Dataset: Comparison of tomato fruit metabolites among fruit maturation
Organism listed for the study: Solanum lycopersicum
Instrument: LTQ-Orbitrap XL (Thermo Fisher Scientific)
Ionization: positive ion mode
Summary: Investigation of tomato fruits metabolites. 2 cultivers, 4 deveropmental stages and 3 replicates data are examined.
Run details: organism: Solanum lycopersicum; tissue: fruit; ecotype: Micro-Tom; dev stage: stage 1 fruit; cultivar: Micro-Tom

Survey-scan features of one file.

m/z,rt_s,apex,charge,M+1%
342.140,56,6.1e4,-,-
298.077,56,6.0e4,-,-
523.187,56,5.9e4,-,-
505.176,56,5.2e4,-,-
122.027,56,5.0e4,-,-
168.066,56,4.4e4,-,-
193.071,56,4.1e4,-,-
179.055,56,3.7e4,-,-
197.081,57,2.0e5,-,-
326.072,57,1.3e5,-,-
261.037,57,1.2e5,-,-
199.006,57,1.1e5,-,-
143.034,57,9.3e4,-,-
133.032,57,8.9e4,-,-
765.135,57,8.1e4,-,-
148.073,57,7.4e4,-,-
140.071,57,6.4e4,-,-
456.135,57,5.6e4,-,-
327.409,57,5.5e4,-,-
101.071,57,5.5e4,-,-
779.121,57,5.1e4,-,-
126.055,57,3.2e4,-,-
599.058,58,2.8e5,1,24
116.034,58,2.6e5,-,-
229.155,58,1.1e5,-,-
250.038,58,1.0e5,-,-
362.145,58,8.6e4,-,-
123.044,58,8.6e4,-,-
385.061,58,8.1e4,-,-
199.000,58,4.7e4,-,-
244.022,58,4.1e4,-,-
803.090,60,2.4e5,1,34
231.000,60,1.5e5,-,-
841.045,60,1.5e5,-,-
498.929,60,1.3e5,-,-
231.002,60,1.3e5,-,-
690.956,60,1.2e5,-,-
230.980,60,1.1e5,-,-
304.150,60,1.1e5,-,-
749.147,60,1.1e5,1,34
